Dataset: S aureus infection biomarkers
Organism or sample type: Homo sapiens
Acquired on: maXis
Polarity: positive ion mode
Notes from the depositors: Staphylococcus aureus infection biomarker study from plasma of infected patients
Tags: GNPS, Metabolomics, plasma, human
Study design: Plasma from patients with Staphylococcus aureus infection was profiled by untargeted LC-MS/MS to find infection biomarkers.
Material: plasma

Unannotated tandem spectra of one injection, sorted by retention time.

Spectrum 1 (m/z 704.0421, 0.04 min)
644.0164, 1.00
645.0106, 0.19
602.0272, 0.06
603.0214, 0.06
681.0004, 0.06
646.0295, 0.05

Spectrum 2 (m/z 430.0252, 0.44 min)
196.0351, 1.00
372.0644, 0.57
221.0019, 0.38
197.0392, 0.07
373.0682, 0.04
195.9974, 0.04

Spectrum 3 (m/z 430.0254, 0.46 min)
196.0347, 1.00
372.0681, 0.38
221.0048, 0.32
210.0518, 0.13
197.0376, 0.12
116.9953, 0.06
104.9917, 0.05
373.0710, 0.05
372.0151, 0.04

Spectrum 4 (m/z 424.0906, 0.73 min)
168.0653, 1.00
248.0580, 0.56
154.0487, 0.38
169.0730, 0.16
249.0638, 0.13
110.0593, 0.13
226.0416, 0.10
241.0789, 0.07
207.1030, 0.06
191.0184, 0.06
196.0347, 0.05

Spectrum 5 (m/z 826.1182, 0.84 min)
622.0294, 1.00
188.0714, 0.44
623.0286, 0.13
205.0971, 0.10
189.0727, 0.05
540.0082, 0.04

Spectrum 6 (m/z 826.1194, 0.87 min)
622.0284, 1.00
188.0708, 0.43
623.0310, 0.14
205.0979, 0.11
189.0729, 0.07

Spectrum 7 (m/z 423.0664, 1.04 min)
247.0336, 1.00
227.0280, 0.29
248.0367, 0.20
212.0066, 0.17
246.9777, 0.05
249.0343, 0.05
213.0076, 0.04

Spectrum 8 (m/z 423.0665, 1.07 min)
247.0355, 1.00
227.0314, 0.24
212.0066, 0.13
248.0419, 0.07
249.0333, 0.06
213.0068, 0.05

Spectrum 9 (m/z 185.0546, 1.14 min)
135.0545, 1.00
185.0515, 0.59
150.0432, 0.15
136.0564, 0.14
117.0437, 0.10
107.0620, 0.09
152.0481, 0.07
116.9703, 0.06
118.0580, 0.05
145.0520, 0.05

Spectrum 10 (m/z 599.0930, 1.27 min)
302.0404, 1.00
303.0400, 0.23
423.0683, 0.15
302.0055, 0.11
270.0652, 0.08
276.0144, 0.07
437.0532, 0.06
258.0126, 0.06
393.0740, 0.05

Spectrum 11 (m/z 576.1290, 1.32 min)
254.0336, 1.00
228.0536, 0.38
415.0830, 0.32
272.0452, 0.27
397.0731, 0.23
327.1020, 0.18
218.0146, 0.16
210.0436, 0.16
236.0234, 0.16
255.0382, 0.10
105.0353, 0.09
345.1144, 0.09
416.0848, 0.08
192.0335, 0.07
229.0571, 0.07
328.1109, 0.06
371.0856, 0.05
471.0314, 0.05

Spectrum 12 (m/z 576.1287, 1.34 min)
254.0336, 1.00
228.0526, 0.33
415.0818, 0.30
210.0438, 0.29
327.1025, 0.21
345.1089, 0.20
272.0441, 0.19
397.0709, 0.18
192.0325, 0.16
236.0245, 0.13
255.0379, 0.12
105.0338, 0.08
174.0251, 0.08
218.0168, 0.07
353.0701, 0.05
371.1034, 0.05
471.0421, 0.05
346.0986, 0.04

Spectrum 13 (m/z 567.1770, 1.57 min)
277.0866, 1.00
259.0762, 0.30
344.1281, 0.12
278.0822, 0.06
303.0723, 0.06
236.0592, 0.05
210.0426, 0.05

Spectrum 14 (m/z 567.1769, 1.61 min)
277.0864, 1.00
259.0756, 0.48
278.0875, 0.16
344.1296, 0.11
303.0721, 0.10
206.0500, 0.07
479.1943, 0.05
260.0651, 0.05
224.0618, 0.05
279.0825, 0.04
321.0756, 0.04

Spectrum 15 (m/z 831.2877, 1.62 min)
567.1751, 1.00
277.0865, 0.83
344.1284, 0.43
259.0758, 0.31
568.1779, 0.30
479.1959, 0.30
523.1876, 0.23
278.0915, 0.14
569.1814, 0.11
480.2017, 0.10
345.1285, 0.09
395.1262, 0.08
295.0992, 0.07
260.0842, 0.05
301.0907, 0.05
339.0891, 0.05
462.1709, 0.05
550.1528, 0.05

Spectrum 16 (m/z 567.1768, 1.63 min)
277.0847, 1.00
259.0755, 0.33
278.0870, 0.19
344.1273, 0.15
206.0520, 0.08
303.0622, 0.07
260.0737, 0.05
242.0603, 0.04
152.0244, 0.04
178.0432, 0.04
224.0626, 0.04
461.1920, 0.04

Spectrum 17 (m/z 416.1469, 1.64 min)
277.0856, 1.00
259.0749, 0.42
130.0491, 0.30
224.0592, 0.18
91.0529, 0.18
236.0535, 0.15
136.0746, 0.14
206.0479, 0.13
160.0279, 0.12
192.0328, 0.12
210.0445, 0.11
295.0967, 0.09
218.0549, 0.09
221.0461, 0.07
178.0420, 0.07
131.0524, 0.07
278.0776, 0.07
147.0791, 0.07

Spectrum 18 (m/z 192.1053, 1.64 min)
91.0538, 1.00
160.0288, 0.34
142.0176, 0.21
92.0550, 0.15
124.0068, 0.15
158.0107, 0.15
135.0430, 0.14
176.0214, 0.13
107.0505, 0.11
162.0557, 0.10
178.0403, 0.10
140.0044, 0.09
97.9944, 0.08
152.0262, 0.08
167.9926, 0.07
84.0464, 0.06
177.0040, 0.06
120.0821, 0.05

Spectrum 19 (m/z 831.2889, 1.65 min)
277.0867, 1.00
567.1765, 0.77
344.1289, 0.45
568.1815, 0.32
479.1946, 0.21
259.0731, 0.17
278.0936, 0.13
523.1835, 0.12
462.1666, 0.09
524.1825, 0.08
345.1341, 0.08
480.1982, 0.08
287.1038, 0.07
346.1114, 0.06
567.0971, 0.05
395.1279, 0.05
299.0657, 0.04
411.9942, 0.04

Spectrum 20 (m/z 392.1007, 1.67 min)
168.0659, 1.00
216.0700, 0.44
217.0214, 0.12
277.0859, 0.10
110.0620, 0.07
149.0278, 0.05
169.0697, 0.04

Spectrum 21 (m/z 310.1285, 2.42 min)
149.0243, 1.00
167.0323, 0.51
85.0296, 0.29
150.0281, 0.18
251.0578, 0.15
144.1009, 0.12
252.0579, 0.09
177.0195, 0.07
310.1261, 0.07
162.0467, 0.06
168.0372, 0.06
199.0288, 0.06
123.0044, 0.05
208.1349, 0.05
145.1058, 0.05
121.0287, 0.05
136.0797, 0.05
147.0441, 0.04

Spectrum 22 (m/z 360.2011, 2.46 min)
139.0758, 1.00
360.2018, 0.38
97.0654, 0.37
239.0943, 0.31
157.0854, 0.18
265.1097, 0.16
163.0746, 0.16
85.0331, 0.12
95.0518, 0.10
140.0761, 0.09
144.1016, 0.09
301.0732, 0.08
266.1096, 0.08
144.0465, 0.08
103.0573, 0.07
283.1119, 0.07
227.0927, 0.07
91.0460, 0.07

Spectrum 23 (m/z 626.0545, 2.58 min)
623.0325, 1.00
138.0550, 0.36
624.0344, 0.35
541.0110, 0.14
622.0289, 0.12
478.9960, 0.06
540.0114, 0.06
370.0661, 0.06
110.0617, 0.05
477.9966, 0.05
476.9941, 0.05
450.0201, 0.04

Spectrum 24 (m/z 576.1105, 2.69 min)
200.0380, 1.00
138.0545, 0.98
170.0791, 0.33
153.0789, 0.19
152.0681, 0.12
201.0436, 0.09
122.0583, 0.09
139.0597, 0.08
202.0370, 0.05
154.0462, 0.05
139.0319, 0.04
230.9987, 0.04

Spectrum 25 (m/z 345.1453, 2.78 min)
254.0825, 1.00
268.0942, 0.88
226.0851, 0.78
255.0833, 0.31
240.1013, 0.20
227.0939, 0.18
269.0972, 0.18
285.1208, 0.17
222.0934, 0.14
253.1027, 0.14
257.1280, 0.13
198.0941, 0.12
243.1086, 0.12
224.1087, 0.10
225.1051, 0.10
236.0680, 0.09
210.0906, 0.08
208.0727, 0.07

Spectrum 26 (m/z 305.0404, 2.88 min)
259.0350, 1.00
217.0219, 0.77
216.0176, 0.57
215.0130, 0.23
165.0089, 0.11
182.0105, 0.08
184.0438, 0.08
234.0456, 0.07
166.0143, 0.07
189.0632, 0.06
260.0392, 0.06
243.0346, 0.05
218.0318, 0.05
97.0288, 0.05
210.1227, 0.05
148.0762, 0.05
255.1152, 0.05
132.0733, 0.04

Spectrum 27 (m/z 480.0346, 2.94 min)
138.0552, 1.00
200.0389, 0.32
152.0707, 0.15
153.0791, 0.12
139.0561, 0.11
122.0643, 0.07
154.0541, 0.05
136.0372, 0.04
110.0610, 0.04

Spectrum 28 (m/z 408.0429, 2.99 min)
231.0410, 1.00
232.0126, 0.84
228.9673, 0.16
216.1031, 0.11
233.0375, 0.11
219.0822, 0.09
199.0238, 0.09
233.0179, 0.08
200.0390, 0.08
184.0445, 0.08
231.0098, 0.08
113.0248, 0.07
137.0954, 0.06
229.1597, 0.06
234.0062, 0.06
135.0527, 0.06
141.0127, 0.06
145.0690, 0.06

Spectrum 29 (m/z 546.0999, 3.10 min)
186.0215, 1.00
139.0624, 0.21
138.0558, 0.15
187.0257, 0.12
185.0507, 0.11
121.0525, 0.07
154.0502, 0.06

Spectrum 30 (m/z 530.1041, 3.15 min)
354.0716, 1.00
170.0277, 0.35
138.0543, 0.30
355.0737, 0.18
185.0514, 0.17
110.0589, 0.10
321.0905, 0.08
126.0548, 0.07
356.0687, 0.05

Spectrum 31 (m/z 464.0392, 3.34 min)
184.0441, 1.00
152.0719, 0.53
384.0832, 0.51
92.0509, 0.43
138.0549, 0.39
122.0598, 0.32
140.0701, 0.20
351.1003, 0.12
185.0461, 0.11
385.0834, 0.10
153.0743, 0.10
201.0466, 0.10
170.0850, 0.07
139.0620, 0.06
364.0779, 0.06
93.0525, 0.05
336.0789, 0.05
154.0331, 0.04

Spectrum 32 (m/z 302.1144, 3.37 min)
146.0616, 1.00
128.0514, 0.31
174.0547, 0.21
180.1019, 0.18
147.0621, 0.11
129.0558, 0.09
169.0732, 0.07
213.1124, 0.06
175.0580, 0.06
272.7802, 0.06
156.0396, 0.06
137.0662, 0.05
217.0786, 0.05
94.0681, 0.05
247.0634, 0.04
285.0877, 0.04
255.1166, 0.04
240.0960, 0.04

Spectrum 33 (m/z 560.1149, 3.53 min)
184.0440, 1.00
352.0566, 0.60
152.0705, 0.42
384.0829, 0.30
368.0853, 0.17
367.0793, 0.15
334.0999, 0.15
185.0480, 0.15
138.0551, 0.13
366.0696, 0.12
353.0612, 0.11
92.0509, 0.10
122.0587, 0.09
168.0640, 0.08
336.0622, 0.08
385.0868, 0.07
170.0304, 0.07
140.0719, 0.06

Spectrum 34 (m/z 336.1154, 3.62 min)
336.1162, 1.00
274.0786, 0.26
303.0797, 0.24
306.0691, 0.22
198.0622, 0.20
321.0924, 0.19
278.0740, 0.16
292.0903, 0.15
320.0876, 0.14
185.0515, 0.12
275.0815, 0.12
301.1063, 0.11
302.0739, 0.11
164.0701, 0.08
304.0851, 0.06
138.0550, 0.05
136.0743, 0.05
322.1012, 0.04

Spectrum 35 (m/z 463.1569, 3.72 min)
287.1229, 1.00
463.1546, 0.42
288.1296, 0.16
389.1508, 0.10
152.0750, 0.09
124.0782, 0.08
299.1435, 0.07
199.0211, 0.07
151.0783, 0.07
241.1355, 0.06
200.0288, 0.06
177.1012, 0.06
216.0954, 0.06
165.0844, 0.06
214.0494, 0.06
361.0676, 0.06
225.0793, 0.05

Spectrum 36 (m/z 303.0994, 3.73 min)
146.0588, 1.00
128.0483, 0.34
174.0550, 0.23
147.0612, 0.17
180.1036, 0.16
211.0810, 0.11
212.0947, 0.08
129.0582, 0.08
155.0597, 0.08
247.0935, 0.07
257.0936, 0.07
240.0858, 0.07
190.1571, 0.07
241.0949, 0.06
255.1112, 0.06
138.0571, 0.06
184.0614, 0.06
173.0770, 0.05

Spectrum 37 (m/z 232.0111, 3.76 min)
134.0475, 1.00
149.0352, 0.67
199.0317, 0.61
200.0388, 0.54
150.0426, 0.38
133.0399, 0.31
184.0451, 0.30
232.0130, 0.24
182.0141, 0.09
201.0429, 0.09
164.0037, 0.08
181.0081, 0.07
135.0508, 0.06
165.0115, 0.06
136.0091, 0.06
105.0444, 0.05

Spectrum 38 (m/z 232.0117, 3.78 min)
134.0472, 1.00
149.0350, 0.65
200.0392, 0.64
199.0312, 0.56
150.0417, 0.47
232.0117, 0.39
133.0392, 0.36
184.0444, 0.21
135.0500, 0.14
164.0043, 0.13
181.0063, 0.11
165.0151, 0.10
182.0193, 0.09
215.0098, 0.07
122.0491, 0.07
105.0476, 0.07
201.0445, 0.07
122.0240, 0.06

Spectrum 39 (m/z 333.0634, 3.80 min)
241.0976, 1.00
255.1117, 0.37
226.0758, 0.37
213.1028, 0.31
240.0880, 0.24
227.1197, 0.20
283.1063, 0.18
333.0632, 0.14
198.0789, 0.13
212.0935, 0.13
242.1025, 0.11
210.0910, 0.10
256.1158, 0.10
166.0875, 0.09
227.0810, 0.09
229.0938, 0.07
331.2019, 0.07
199.0868, 0.07

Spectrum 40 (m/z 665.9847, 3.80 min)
333.0633, 1.00
665.9792, 0.29
334.0630, 0.14
323.1050, 0.11
335.0723, 0.10
203.0743, 0.09
576.8956, 0.06
325.1126, 0.05
301.1191, 0.05
324.1021, 0.05
311.1291, 0.05
353.1506, 0.04
193.0686, 0.04
622.0280, 0.04
214.0909, 0.04

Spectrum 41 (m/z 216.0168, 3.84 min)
166.0193, 1.00
165.0115, 0.58
137.0169, 0.33
216.0183, 0.25
167.0224, 0.10
168.0198, 0.04
138.0234, 0.04

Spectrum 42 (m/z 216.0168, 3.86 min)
166.0200, 1.00
165.0108, 0.55
137.0170, 0.33
167.0215, 0.17
216.0193, 0.14
138.0260, 0.12
134.0450, 0.10

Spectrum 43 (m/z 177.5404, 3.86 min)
166.0201, 1.00
137.0163, 0.47
165.0124, 0.43
138.0553, 0.24
134.0471, 0.14
93.0572, 0.09
120.0452, 0.08
167.0205, 0.08
109.0522, 0.08
168.0136, 0.06
121.0533, 0.05
138.0244, 0.05
154.0463, 0.05
110.0630, 0.04
108.0402, 0.04

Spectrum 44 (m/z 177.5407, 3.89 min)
166.0197, 1.00
137.0169, 0.71
165.0128, 0.52
138.0551, 0.21
134.0470, 0.18
167.0124, 0.11
167.0236, 0.10
120.0447, 0.10
124.0382, 0.10
109.0516, 0.09
138.0218, 0.09
93.0576, 0.08
121.0540, 0.06
168.0155, 0.06
96.0464, 0.05
133.0423, 0.05
154.0500, 0.05
139.0612, 0.05

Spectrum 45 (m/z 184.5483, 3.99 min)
166.0198, 1.00
138.0552, 0.59
165.0117, 0.49
137.0172, 0.45
154.0499, 0.21
136.0403, 0.15
167.0213, 0.08
110.0601, 0.08
134.0473, 0.07
122.0599, 0.07
138.0233, 0.06
152.0699, 0.06
139.0590, 0.05
168.0163, 0.04
108.0440, 0.04

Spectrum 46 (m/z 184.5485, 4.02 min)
166.0196, 1.00
138.0542, 0.43
165.0123, 0.39
137.0173, 0.35
154.0496, 0.20
136.0385, 0.13
110.0592, 0.10
134.0472, 0.09
167.0213, 0.09
138.0214, 0.09
168.0139, 0.08
139.0583, 0.07
152.0701, 0.07
139.0111, 0.05
111.0146, 0.04
93.0453, 0.04

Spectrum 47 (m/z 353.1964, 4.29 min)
197.0810, 1.00
198.0840, 0.22
154.0591, 0.16
169.0862, 0.15
151.0721, 0.15
182.0568, 0.15
126.0578, 0.07
138.0549, 0.07
304.0510, 0.06
136.0515, 0.05
137.0630, 0.04

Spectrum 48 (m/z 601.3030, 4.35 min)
285.1234, 1.00
478.2339, 0.96
194.1186, 0.69
461.2109, 0.47
479.2339, 0.33
180.1027, 0.31
267.1143, 0.25
601.2979, 0.21
286.1291, 0.21
301.1559, 0.18
462.2138, 0.12
239.1178, 0.12
478.1793, 0.11
182.0859, 0.10
315.1652, 0.10
480.2433, 0.09
300.1392, 0.08
195.1223, 0.07

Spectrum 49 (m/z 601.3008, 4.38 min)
478.2335, 1.00
357.1806, 0.43
285.1243, 0.35
479.2372, 0.30
180.1056, 0.18
194.1192, 0.15
461.2068, 0.11
358.1829, 0.10
601.3079, 0.07
301.1454, 0.07
286.1331, 0.07
184.0796, 0.06
300.1485, 0.06
478.1539, 0.06
462.2086, 0.05
255.1094, 0.05
482.2320, 0.05
110.0697, 0.05

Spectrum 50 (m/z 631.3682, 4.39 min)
401.3046, 1.00
402.3087, 0.25
419.3133, 0.17
253.1960, 0.17
383.2945, 0.11
145.0887, 0.09
145.0991, 0.09
215.1790, 0.08
345.1450, 0.07
420.3175, 0.07
159.1181, 0.06
365.2851, 0.06
255.2096, 0.06
281.2248, 0.06
213.1639, 0.06
227.1798, 0.05
347.2709, 0.04
384.2941, 0.04

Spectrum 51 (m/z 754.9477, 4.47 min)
372.8234, 1.00
391.9532, 0.40
265.0494, 0.30
560.9052, 0.15
147.0440, 0.11
392.9569, 0.08
266.0521, 0.07
373.8233, 0.06

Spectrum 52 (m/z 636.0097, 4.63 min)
636.0097, 1.00
358.8408, 0.19
201.0934, 0.15
462.2156, 0.10
361.9793, 0.10
159.0456, 0.10
184.0733, 0.09
301.1561, 0.06
417.9116, 0.06
359.8450, 0.06
488.8896, 0.06
398.8353, 0.05
478.2357, 0.05
136.0777, 0.04
235.0746, 0.04
617.9975, 0.04
468.2096, 0.04
171.0784, 0.04

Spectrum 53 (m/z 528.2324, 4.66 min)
299.1383, 1.00
441.1623, 0.36
443.1823, 0.27
327.1325, 0.23
301.1508, 0.21
115.0374, 0.18
300.1418, 0.15
413.1703, 0.13
411.1618, 0.12
326.1201, 0.12
353.2270, 0.11
303.1353, 0.11
414.1718, 0.10
255.1135, 0.10
442.1691, 0.10
239.1237, 0.09
301.1204, 0.09
329.1448, 0.09

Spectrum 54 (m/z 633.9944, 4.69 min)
633.9923, 1.00
362.1713, 0.12
488.8832, 0.08
417.9162, 0.08
306.1516, 0.07
299.1398, 0.06
372.8232, 0.06
544.9106, 0.05
514.8940, 0.03
305.1455, 0.03
171.0815, 0.03
461.3194, 0.03
300.1429, 0.03
291.1187, 0.03
364.9572, 0.03
243.9341, 0.03
301.1461, 0.03
315.1651, 0.03

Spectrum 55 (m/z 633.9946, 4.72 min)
385.3102, 1.00
461.3228, 0.93
386.3123, 0.21
633.9962, 0.19
349.2891, 0.17
403.3260, 0.16
367.2972, 0.15
253.1935, 0.11
462.3322, 0.09
458.3138, 0.09
141.0207, 0.06
404.3257, 0.06
255.2103, 0.06
368.3020, 0.05
239.1777, 0.05
227.1810, 0.05
213.1637, 0.05
229.1954, 0.05

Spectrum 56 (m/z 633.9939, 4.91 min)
299.1390, 1.00
372.8212, 0.63
375.9586, 0.51
544.9141, 0.46
249.0548, 0.43
382.3159, 0.28
459.3078, 0.24
383.3193, 0.24
300.1393, 0.19
633.9917, 0.16
381.3165, 0.15
545.9136, 0.13
427.1454, 0.13
400.3251, 0.13
376.9609, 0.12
373.8281, 0.11
301.1543, 0.10
250.0637, 0.09

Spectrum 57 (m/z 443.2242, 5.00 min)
267.1918, 1.00
268.1946, 0.31
199.0214, 0.24
217.0316, 0.21
301.1677, 0.19
283.1552, 0.15
208.9951, 0.08
200.0312, 0.08
129.0931, 0.07
209.0712, 0.07
191.1748, 0.06
209.1278, 0.05
97.0273, 0.05
181.0014, 0.05
213.1230, 0.05
232.9993, 0.05
238.0040, 0.05
315.1290, 0.05

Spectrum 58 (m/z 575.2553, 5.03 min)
184.0743, 1.00
440.2207, 0.49
104.1075, 0.23
250.0976, 0.16
292.1432, 0.12
293.1548, 0.11
441.2298, 0.10
185.0777, 0.09
380.1705, 0.09
383.3409, 0.07
450.1596, 0.06
476.2523, 0.06
334.1091, 0.06
280.1580, 0.06
333.1141, 0.06
422.2339, 0.06
300.1100, 0.05
401.3490, 0.05

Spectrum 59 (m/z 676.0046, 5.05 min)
676.0053, 1.00
100.1125, 0.15
398.8382, 0.14
372.8250, 0.06
187.0722, 0.04
86.0946, 0.03
333.1116, 0.03
101.1126, 0.02
299.1328, 0.02
503.3728, 0.02
343.1740, 0.02
399.8489, 0.02
373.8199, 0.02
293.1163, 0.02
159.0964, 0.02
161.1307, 0.02
445.9491, 0.02
251.0671, 0.02

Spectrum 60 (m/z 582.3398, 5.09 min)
184.0741, 1.00
104.1072, 0.27
582.3372, 0.13
185.0774, 0.07
297.1317, 0.07
299.1390, 0.05
126.0227, 0.05
124.9988, 0.05

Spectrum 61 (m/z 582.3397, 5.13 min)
184.0743, 1.00
104.1078, 0.27
582.3438, 0.12
297.1265, 0.11
299.1362, 0.07
149.1243, 0.06
190.0876, 0.05
199.0300, 0.05
258.2405, 0.05
408.1737, 0.04
315.2270, 0.04

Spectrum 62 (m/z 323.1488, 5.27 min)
163.0385, 1.00
149.0236, 0.35
164.0441, 0.15
146.0591, 0.11
133.0295, 0.06
257.1164, 0.06
121.0300, 0.06
135.0406, 0.06
251.0590, 0.05

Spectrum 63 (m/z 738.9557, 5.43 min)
372.8239, 1.00
562.9209, 0.56
213.0891, 0.12
563.9244, 0.12
129.1024, 0.09
217.0904, 0.07
373.8217, 0.07
184.0683, 0.05
159.0270, 0.05
120.0807, 0.05
383.1823, 0.05
104.1122, 0.05
229.1249, 0.04
472.2958, 0.04
562.8544, 0.04

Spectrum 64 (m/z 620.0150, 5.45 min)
540.0061, 1.00
477.9901, 0.42
558.0181, 0.31
455.9872, 0.22
393.9718, 0.21
475.9926, 0.16
413.9766, 0.13
415.9740, 0.12
331.9530, 0.10
541.0065, 0.09
351.9580, 0.06
353.9567, 0.05
289.9431, 0.05
457.9822, 0.04

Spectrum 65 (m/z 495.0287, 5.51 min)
304.9294, 1.00
246.9256, 0.49
262.0594, 0.39
234.0690, 0.34
308.0708, 0.29
235.0730, 0.21
249.0562, 0.18
437.1897, 0.15
263.0718, 0.14
221.0632, 0.12
141.0180, 0.10
305.9392, 0.10
204.1135, 0.08
477.0071, 0.07
250.0525, 0.06
261.0535, 0.06
388.9593, 0.06
171.0789, 0.06

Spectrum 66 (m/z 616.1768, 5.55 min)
616.1764, 1.00
557.1631, 0.57
558.1667, 0.21
614.1801, 0.07
559.1672, 0.04
555.1586, 0.04
498.1513, 0.04

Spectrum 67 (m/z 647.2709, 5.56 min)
299.1388, 1.00
647.2711, 0.26
300.1433, 0.16
441.1644, 0.12
443.1812, 0.11
301.1187, 0.08
190.0865, 0.08
327.1356, 0.07
255.1131, 0.06
205.0971, 0.06
286.1301, 0.05
285.1243, 0.04
329.1497, 0.04

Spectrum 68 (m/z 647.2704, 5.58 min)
299.1388, 1.00
647.2706, 0.21
300.1429, 0.19
441.1661, 0.11
327.1342, 0.10
443.1797, 0.10
255.1128, 0.09
301.1189, 0.09
190.0861, 0.07
286.1303, 0.06
205.0978, 0.05
329.1497, 0.04

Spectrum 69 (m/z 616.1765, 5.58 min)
616.1749, 1.00
557.1631, 0.56
558.1667, 0.18
614.1821, 0.07
555.1678, 0.04
559.1743, 0.03
498.1479, 0.03

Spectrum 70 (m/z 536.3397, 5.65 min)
184.0740, 1.00
104.1056, 0.16
125.0004, 0.06
185.0756, 0.05

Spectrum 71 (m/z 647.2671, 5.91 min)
313.1557, 1.00
314.1623, 0.15
299.1364, 0.12
315.1718, 0.11
443.1769, 0.07
184.0751, 0.06
271.1444, 0.06
300.1335, 0.05
281.1356, 0.04
205.0923, 0.04

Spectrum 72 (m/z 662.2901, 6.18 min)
313.1545, 1.00
314.1586, 0.23
255.1125, 0.14
455.1806, 0.13
457.1959, 0.11
315.1339, 0.11
341.1499, 0.09
662.2902, 0.09
190.0869, 0.07
300.1473, 0.06
205.0968, 0.06
427.1857, 0.06
456.1819, 0.05
340.1410, 0.05
299.1407, 0.04
329.1480, 0.04

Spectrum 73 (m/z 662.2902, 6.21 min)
313.1547, 1.00
314.1592, 0.27
255.1152, 0.14
455.1764, 0.13
341.1484, 0.11
457.1963, 0.09
315.1360, 0.08
329.1464, 0.07
190.0889, 0.06
662.2909, 0.06
283.1101, 0.06
331.1281, 0.06
205.0936, 0.05
148.0762, 0.05
427.1931, 0.05
299.1408, 0.05
425.1676, 0.04
300.1477, 0.04

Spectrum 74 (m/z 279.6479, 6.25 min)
184.0730, 1.00
216.9787, 0.47
104.1080, 0.40
124.9984, 0.32
240.1003, 0.26
190.9621, 0.22
172.9531, 0.19
198.9663, 0.16
154.9442, 0.14
181.0261, 0.14
149.0168, 0.11
162.9486, 0.10
185.0794, 0.10
136.9314, 0.10
257.1052, 0.10
228.9782, 0.09
180.9547, 0.09
165.0042, 0.09
